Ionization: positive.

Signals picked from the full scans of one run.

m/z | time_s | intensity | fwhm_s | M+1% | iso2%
476.237 | 247 | 3.1e2 | 4 | 32 | -
386.126 | 247 | 2.6e2 | 4 | - | -
369.128 | 247 | 1.1e2 | 3 | - | -
489.064 | 247 | 5.6e1 | 6 | - | -
139.990 | 247 | 5.2e1 | 9 | - | -
694.276 | 247 | 5.1e1 | 6 | - | -
184.991 | 248 | 6.2e1 | 11 | - | -
145.957 | 248 | 6.0e1 | 38 | - | -
439.273 | 248 | 5.1e1 | 6 | - | -
141.963 | 248 | 3.6e1 | 24 | 15 | -
895.210 | 250 | 4.9e2 | 3 | 55 | -
623.042 | 250 | 1.8e2 | 4 | - | -
323.114 | 250 | 1.3e2 | 3 | - | -
702.329 | 250 | 4.4e1 | 4 | - | -
236.188 | 253 | 3.7e2 | 4 | - | -
532.226 | 255 | 6.7e2 | 4 | 29 | -
694.289 | 256 | 4.0e1 | 8 | - | -
595.174 | 257 | 9.7e3 | 4 | 26 | 7
449.113 | 257 | 2.2e3 | 3 | 25 | -
692.126 | 257 | 2.4e2 | 6 | - | -
546.064 | 257 | 2.4e2 | 4 | - | -
697.104 | 257 | 2.0e2 | 5 | - | -
741.239 | 257 | 1.9e2 | 4 | - | -
733.151 | 257 | 1.2e2 | 6 | - | -
548.055 | 257 | 1.2e2 | 4 | - | -
648.088 | 257 | 8.0e1 | 4 | - | -
690.115 | 257 | 6.8e1 | 3 | - | -
589.081 | 257 | 6.4e1 | 5 | - | -
723.057 | 257 | 6.1e1 | 4 | - | -
696.116 | 257 | 4.3e1 | 4 | - | -
447.105 | 257 | 3.3e1 | 5 | - | -
111.022 | 258 | 3.3e1 | 10 | - | -
625.186 | 259 | 1.2e3 | 4 | 31 | -
611.174 | 259 | 3.6e1 | 6 | - | -
141.966 | 260 | 4.7e1 | 5 | - | -
507.249 | 261 | 7.0e2 | 4 | 23 | -
438.274 | 261 | 3.9e1 | 8 | - | -
207.069 | 263 | 8.2e1 | 5 | - | -
702.319 | 263 | 4.3e1 | 3 | - | -
720.354 | 265 | 3.1e1 | 12 | - | -
895.210 | 267 | 1.3e3 | 3 | 48 | 15
603.088 | 267 | 2.2e2 | 3 | - | -
129.059 | 267 | 4.3e1 | 6 | - | -
749.145 | 268 | 2.5e2 | 6 | - | -
538.006 | 269 | 1.1e3 | 4 | 30 | 55
240.071 | 269 | 6.1e2 | 3 | 17 | -
402.126 | 269 | 5.8e2 | 3 | - | -
118.034 | 269 | 4.5e2 | 3 | - | -
455.040 | 269 | 1.9e2 | 3 | - | -
536.006 | 269 | 1.0e2 | 4 | - | -
404.132 | 269 | 6.8e1 | 3 | - | -
105.036 | 269 | 5.6e1 | 4 | - | -
386.136 | 269 | 4.6e1 | 7 | - | -
506.021 | 270 | 3.7e2 | 3 | - | -
518.213 | 270 | 8.2e1 | 4 | - | -
145.053 | 270 | 4.1e1 | 4 | - | -
548.208 | 273 | 8.4e1 | 3 | - | -
620.280 | 273 | 5.3e1 | 6 | - | -
140.957 | 273 | 4.8e1 | 20 | - | -
113.966 | 273 | 4.0e1 | 43 | - | -
579.178 | 275 | 1.0e3 | 4 | - | -
433.119 | 275 | 3.2e2 | 5 | - | -
530.067 | 275 | 1.1e2 | 4 | - | -
158.965 | 275 | 8.2e1 | 69 | - | -
145.957 | 275 | 5.9e1 | 27 | - | -
410.713 | 275 | 3.1e1 | 4 | - | -
951.137 | 276 | 3.1e1 | 7 | - | -
895.205 | 277 | 5.6e2 | 4 | - | -
749.152 | 277 | 1.2e2 | 3 | - | -
603.085 | 277 | 9.5e1 | 6 | 30 | -
518.209 | 277 | 8.5e1 | 4 | - | -
897.216 | 277 | 8.5e1 | 4 | - | -
847.374 | 277 | 3.5e1 | 8 | - | -
117.963 | 279 | 8.2e1 | 30 | - | -
138.981 | 279 | 6.0e1 | 41 | - | -
609.190 | 280 | 1.5e3 | 3 | 33 | -
463.130 | 280 | 2.9e2 | 4 | - | -
184.989 | 280 | 5.7e1 | 17 | - | -
558.288 | 283 | 2.5e3 | 4 | 34 | 8
590.283 | 283 | 1.4e2 | 4 | - | -
557.283 | 283 | 7.0e1 | 6 | - | -
805.078 | 283 | 5.2e1 | 6 | - | -
101.509 | 284 | 4.4e1 | 24 | - | -
111.020 | 284 | 4.3e1 | 4 | - | -
943.405 | 285 | 3.4e1 | 7 | - | -
654.057 | 286 | 6.3e2 | 4 | 32 | 54
518.176 | 286 | 4.4e2 | 4 | - | -
154.973 | 287 | 3.3e1 | 18 | - | -
207.067 | 288 | 5.4e2 | 7 | - | -
208.076 | 288 | 8.0e1 | 6 | - | -
224.072 | 289 | 1.4e2 | 4 | - | -
101.968 | 289 | 4.5e1 | 27 | - | -
139.990 | 290 | 3.6e1 | 24 | - | -
959.398 | 293 | 1.4e2 | 4 | - | -
897.406 | 293 | 4.7e1 | 4 | - | -
798.348 | 293 | 3.6e1 | 4 | - | -
926.408 | 294 | 1.0e3 | 5 | - | -
928.420 | 294 | 1.8e2 | 4 | - | -
184.990 | 294 | 5.1e1 | 5 | - | -
559.290 | 295 | 5.5e1 | 9 | - | -
140.993 | 295 | 5.1e1 | 12 | - | -
902.364 | 296 | 5.2e1 | 6 | - | -
532.226 | 298 | 9.7e2 | 5 | 31 | -
967.166 | 299 | 2.4e2 | 4 | - | -
1049.115 | 299 | 1.9e2 | 4 | - | -
591.030 | 299 | 9.2e1 | 5 | 41 | -
474.063 | 299 | 7.2e1 | 4 | - | -
523.016 | 299 | 4.8e1 | 5 | - | -
416.141 | 300 | 1.9e3 | 4 | 23 | 11
552.022 | 300 | 1.6e3 | 6 | 26 | 52
132.048 | 300 | 8.9e2 | 4 | 11 | -
105.035 | 300 | 2.0e2 | 5 | - | -
550.023 | 300 | 1.6e2 | 5 | - | -
472.066 | 300 | 1.5e2 | 7 | - | -
764.065 | 300 | 9.1e1 | 4 | - | -
1046.116 | 300 | 9.0e1 | 4 | - | -
470.062 | 300 | 7.6e1 | 6 | - | -
714.077 | 300 | 5.6e1 | 6 | - | -
524.016 | 300 | 5.2e1 | 5 | - | -
204.106 | 300 | 5.0e1 | 4 | - | -
755.122 | 300 | 4.1e1 | 6 | - | -
1172.007 | 300 | 3.8e1 | 6 | - | -
254.087 | 301 | 1.2e3 | 6 | - | -
114.040 | 301 | 4.6e1 | 5 | - | -
488.240 | 302 | 1.5e2 | 4 | - | -
621.231 | 302 | 1.2e2 | 3 | - | -
474.221 | 302 | 5.6e1 | 4 | - | -
758.109 | 302 | 5.2e1 | 5 | - | -
756.110 | 303 | 8.9e1 | 5 | - | -
158.963 | 304 | 6.6e1 | 9 | - | -
449.111 | 305 | 2.0e3 | 4 | 28 | 6
458.221 | 305 | 1.9e3 | 5 | - | -
304.057 | 305 | 5.9e2 | 6 | 18 | -
400.004 | 305 | 3.4e2 | 5 | - | -
401.996 | 305 | 1.4e2 | 5 | - | -
809.086 | 305 | 1.3e2 | 5 | 49 | -
548.059 | 305 | 1.1e2 | 4 | - | -
926.409 | 305 | 9.9e1 | 5 | - | -
441.033 | 305 | 4.5e1 | 5 | - | -
301.037 | 305 | 4.2e1 | 6 | - | -
129.056 | 305 | 4.0e1 | 4 | - | -
576.997 | 305 | 3.6e1 | 5 | - | -
459.227 | 306 | 9.7e2 | 3 | - | -
969.281 | 307 | 1.2e2 | 3 | - | -
141.959 | 307 | 4.3e1 | 8 | - | -
140.995 | 308 | 5.8e1 | 8 | - | -
900.335 | 308 | 3.3e1 | 11 | - | -
141.963 | 309 | 3.5e1 | 14 | - | -
343.127 | 310 | 5.0e1 | 3 | - | -
101.509 | 310 | 3.9e1 | 14 | - | -
143.963 | 311 | 1.1e2 | 14 | - | -
184.990 | 311 | 4.7e1 | 11 | - | -
111.020 | 313 | 7.2e1 | 4 | - | -
384.154 | 315 | 1.2e3 | 4 | 22 | -
520.035 | 315 | 1.1e3 | 5 | 26 | 53
124.114 | 315 | 3.2e2 | 4 | - | -
437.069 | 315 | 2.4e2 | 4 | 27 | 16
224.099 | 315 | 1.7e2 | 4 | - | -
518.033 | 315 | 1.3e2 | 5 | - | -
741.132 | 315 | 8.3e1 | 4 | - | -
620.229 | 315 | 7.8e1 | 6 | - | -
400.150 | 315 | 5.8e1 | 5 | - | -
107.088 | 315 | 5.7e1 | 4 | - | -
172.118 | 315 | 4.6e1 | 5 | - | -
280.018 | 315 | 3.6e1 | 5 | - | -
207.071 | 315 | 3.2e1 | 6 | - | -
222.099 | 316 | 1.3e3 | 5 | - | -
440.077 | 316 | 2.9e2 | 5 | - | -
204.091 | 316 | 2.3e2 | 4 | - | -
442.073 | 316 | 1.5e2 | 4 | - | -
673.929 | 316 | 7.6e1 | 4 | - | -
1000.171 | 316 | 6.8e1 | 5 | - | -
357.982 | 316 | 6.2e1 | 5 | - | -
156.088 | 316 | 5.1e1 | 4 | - | -
415.062 | 316 | 3.6e1 | 5 | - | -
145.053 | 317 | 3.3e1 | 7 | - | -
458.223 | 320 | 1.8e2 | 5 | 33 | -
684.313 | 320 | 1.4e2 | 5 | - | -
797.339 | 321 | 1.2e2 | 4 | 56 | -
781.342 | 321 | 8.8e1 | 7 | - | -
182.966 | 321 | 3.1e1 | 7 | - | -
532.227 | 322 | 4.1e2 | 4 | 28 | -
186.961 | 324 | 5.5e1 | 15 | - | -
141.963 | 324 | 3.0e1 | 7 | - | -
111.019 | 327 | 5.0e1 | 4 | - | -
138.982 | 329 | 6.0e1 | 48 | - | -
780.343 | 331 | 3.4e1 | 7 | - | -
101.968 | 332 | 4.2e1 | 32 | - | -
548.171 | 333 | 1.1e3 | 4 | - | -
684.051 | 333 | 9.0e2 | 4 | - | -
686.048 | 333 | 5.1e2 | 4 | 35 | -
564.172 | 333 | 9.2e1 | 5 | - | -
207.069 | 334 | 1.7e2 | 6 | - | -
681.040 | 334 | 1.5e2 | 7 | - | -
143.963 | 337 | 1.3e2 | 42 | - | -
184.990 | 339 | 5.6e1 | 36 | - | -
145.955 | 340 | 6.1e1 | 18 | - | -
140.956 | 342 | 5.0e1 | 40 | - | -
139.990 | 342 | 3.5e1 | 24 | - | -
369.123 | 344 | 4.0e2 | 6 | 19 | -
